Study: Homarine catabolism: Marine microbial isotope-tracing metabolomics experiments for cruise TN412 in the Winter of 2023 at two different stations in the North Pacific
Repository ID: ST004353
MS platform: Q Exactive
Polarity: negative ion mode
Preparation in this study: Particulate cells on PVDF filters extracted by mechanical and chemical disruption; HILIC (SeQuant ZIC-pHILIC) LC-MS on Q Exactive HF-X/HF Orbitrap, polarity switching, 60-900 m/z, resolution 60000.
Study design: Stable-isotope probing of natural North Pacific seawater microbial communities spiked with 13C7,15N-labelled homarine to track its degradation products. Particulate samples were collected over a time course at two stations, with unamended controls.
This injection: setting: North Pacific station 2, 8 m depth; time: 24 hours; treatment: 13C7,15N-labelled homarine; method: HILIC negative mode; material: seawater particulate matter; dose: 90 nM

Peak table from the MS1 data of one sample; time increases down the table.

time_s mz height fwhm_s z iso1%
1015 162.959 4.3e5 7 - -
1015 180.958 3.6e5 4 - -
1015 156.942 3.1e5 4 - -
1015 80.011 2.0e5 4 - -
1015 246.930 1.7e5 6 - -
1015 118.941 1.4e5 4 - -
1015 222.915 1.3e5 4 - -
1015 142.962 5.7e4 21 - -
1016 61.004 7.4e4 16 - -
1017 107.024 3.6e5 5 - -
1017 170.047 4.9e4 45 - -
1017 93.019 4.8e4 10 - -
1017 123.067 4.8e4 31 - -
1018 194.905 1.1e5 55 - -
1019 203.093 9.4e4 17 - -
1019 119.048 5.2e4 47 - -
1019 122.054 5.0e4 28 - -
1019 245.914 4.6e4 23 - -
1020 213.089 7.2e4 6 - -
1020 141.066 6.2e4 45 - -
1020 160.070 5.8e4 13 - -
1020 61.027 5.8e4 19 - -
1020 176.065 5.0e4 19 - -
1022 107.037 8.3e4 14 - -
1023 241.084 6.2e4 102 - -
1024 107.024 4.1e5 10 - -
1024 149.035 8.3e4 8 - -
1025 61.017 2.8e5 5 - -
1025 256.947 8.1e4 31 - -
1025 173.977 5.5e4 121 - -
1025 119.043 4.7e4 9 - -
1025 274.909 4.7e4 7 - -
1025 96.976 4.8e4 20 - -
1025 92.013 4.6e4 47 - -
1026 222.915 6.7e4 14 - -
1026 237.124 5.4e4 7 - -
1027 61.017 1.9e5 5 - -
1027 269.116 5.5e4 7 - -
1027 85.003 5.3e4 33 - -
1027 96.019 4.9e4 78 - -
